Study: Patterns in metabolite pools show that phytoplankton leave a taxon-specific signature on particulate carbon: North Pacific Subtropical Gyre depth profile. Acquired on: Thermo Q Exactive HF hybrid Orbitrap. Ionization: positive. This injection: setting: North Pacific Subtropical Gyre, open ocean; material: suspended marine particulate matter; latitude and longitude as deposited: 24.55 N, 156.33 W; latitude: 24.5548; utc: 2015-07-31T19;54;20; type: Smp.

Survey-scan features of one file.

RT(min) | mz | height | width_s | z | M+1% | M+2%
8.00 | 91.030 | 3.9e4 | 4 | - | - | -
8.01 | 190.050 | 2.7e5 | 3 | 1 | 9 | -
8.01 | 245.079 | 8.2e4 | 3 | - | - | -
8.01 | 229.105 | 6.0e4 | 3 | - | - | -
8.01 | 121.029 | 5.3e4 | 4 | - | - | -
8.01 | 192.566 | 5.3e4 | 3 | - | - | -
8.01 | 216.095 | 4.4e4 | 17 | - | - | -
8.01 | 270.131 | 4.3e4 | 3 | - | - | -
8.02 | 217.105 | 7.2e4 | 281 | - | - | -
8.02 | 227.164 | 7.1e4 | 4 | - | - | -
8.02 | 261.128 | 7.0e4 | 3 | - | - | -
8.02 | 209.154 | 5.3e4 | 3 | - | - | -
8.02 | 172.052 | 4.4e4 | 3 | - | - | -
8.02 | 311.136 | 4.1e4 | 3 | - | - | -
8.02 | 229.191 | 3.8e4 | 3 | - | - | -
8.02 | 272.222 | 3.2e4 | 3 | - | - | -
8.02 | 123.046 | 3.2e4 | 2 | - | - | -
8.05 | 215.164 | 4.0e4 | 3 | - | - | -
8.09 | 433.223 | 2.4e5 | 2 | 1 | 23 | -
8.09 | 450.249 | 1.1e5 | 2 | 1 | 26 | -
8.09 | 331.191 | 7.8e4 | 3 | 1 | 20 | -
8.09 | 301.180 | 5.4e4 | 3 | - | - | -
8.09 | 393.191 | 4.2e4 | 3 | - | - | -
8.09 | 91.030 | 4.1e4 | 4 | - | - | -
8.09 | 313.180 | 3.9e4 | 3 | - | - | -
8.09 | 156.991 | 1.1e5 | 4 | - | - | -
8.11 | 123.046 | 3.2e4 | 3 | - | - | -
8.12 | 141.047 | 4.3e5 | 2 | 1 | 8 | -
8.12 | 111.044 | 3.4e5 | 2 | - | - | -
8.12 | 126.055 | 1.6e5 | 2 | - | - | -
8.12 | 129.055 | 1.6e5 | 2 | - | - | -
8.12 | 130.086 | 1.5e5 | 2 | - | - | -
8.12 | 115.039 | 1.5e5 | 2 | - | - | -
8.12 | 110.060 | 1.4e5 | 2 | - | - | -
8.12 | 109.029 | 1.3e5 | 2 | 1 | 9 | -
8.12 | 96.045 | 1.2e5 | 2 | - | - | -
8.12 | 99.045 | 1.2e5 | 2 | - | - | -
8.12 | 113.060 | 1.2e5 | 2 | - | - | -
8.12 | 145.050 | 8.5e4 | 2 | - | - | -
8.12 | 168.066 | 6.5e4 | 2 | - | - | -
